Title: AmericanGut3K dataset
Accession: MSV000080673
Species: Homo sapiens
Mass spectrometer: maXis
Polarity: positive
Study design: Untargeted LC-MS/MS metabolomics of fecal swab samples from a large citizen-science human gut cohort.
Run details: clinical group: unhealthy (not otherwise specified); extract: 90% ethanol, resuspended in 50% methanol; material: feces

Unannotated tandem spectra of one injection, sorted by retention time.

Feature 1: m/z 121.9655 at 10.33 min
# M/Z;Relative intensity
121.0768;7.0
121.9653;100.0
122.0971;15.7

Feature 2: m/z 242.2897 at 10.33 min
# M/Z;Relative intensity
85.0997;100.0
199.2215;26.0
202.1470;24.0
204.0755;32.3
212.2351;19.8

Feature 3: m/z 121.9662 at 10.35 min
# M/Z;Relative intensity
121.9649;100.0
122.0808;2.5

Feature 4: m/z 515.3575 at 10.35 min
# M/Z;Relative intensity
83.0604;6.7
121.0687;8.1
340.9301;7.6
351.2167;7.0
378.2979;7.0
383.1193;5.9
412.2777;7.3
441.4181;4.5
467.3465;7.8
469.3126;9.2
470.3147;5.0
487.3239;10.4
500.2136;5.3
513.4908;5.6
515.3543;100.0

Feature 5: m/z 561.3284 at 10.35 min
# M/Z;Relative intensity
89.0583;6.6
90.9763;9.1
124.0883;13.1
165.0950;7.7
265.1025;8.0
299.3077;5.1
395.2359;4.6
457.2788;5.7
469.2599;7.1
479.3205;6.9
483.4507;6.6
490.9376;5.7
515.3055;12.0
535.3044;6.3
540.4068;6.0
558.3333;5.4
559.1596;8.3
559.3807;100.0
559.5187;36.6
559.5687;4.6
561.3251;66.6

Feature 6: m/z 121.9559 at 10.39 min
# M/Z;Relative intensity
121.0703;3.9
121.9645;100.0
122.0789;4.3
122.0935;9.8

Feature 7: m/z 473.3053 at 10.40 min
# M/Z;Relative intensity
97.0638;7.5
98.9870;9.5
268.9470;6.1
305.1913;7.3
343.2191;7.5
412.0303;7.3
422.3678;9.8
425.2430;7.5
456.4278;4.5
471.1586;6.4
471.2739;4.5
471.3279;100.0
471.3995;7.3

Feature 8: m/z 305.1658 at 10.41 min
# M/Z;Relative intensity
138.9065;92.0
184.9834;88.0
190.0231;92.0
212.2364;88.0
213.2414;76.0
243.1090;72.0
247.1464;100.0
303.0708;72.0

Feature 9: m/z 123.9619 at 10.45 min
# M/Z;Relative intensity
83.0601;6.6
105.9618;8.2
123.9637;100.0

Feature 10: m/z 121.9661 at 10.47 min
# M/Z;Relative intensity
103.9547;8.5
121.9647;100.0

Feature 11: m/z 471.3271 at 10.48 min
# M/Z;Relative intensity
81.0687;6.4
90.9741;8.3
125.1310;8.3
194.0918;5.1
259.0073;6.1
283.2690;6.4
315.8460;8.9
316.9098;7.6
335.9274;8.3
400.9914;5.7
427.2816;12.7
468.4316;12.4
468.5341;6.7
469.3845;7.0
471.3279;100.0

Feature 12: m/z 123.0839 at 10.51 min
# M/Z;Relative intensity
82.9417;100.0
105.9544;47.0

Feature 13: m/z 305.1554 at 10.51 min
# M/Z;Relative intensity
87.9778;11.0
90.9743;6.4
91.0526;4.6
102.1272;6.4
147.0136;3.5
168.0391;13.2
234.1133;7.3
278.0737;4.0
290.0876;6.2
303.1483;7.3
305.1563;100.0

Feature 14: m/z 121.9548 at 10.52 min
# M/Z;Relative intensity
121.9014;6.5
121.9648;100.0
122.0959;5.6
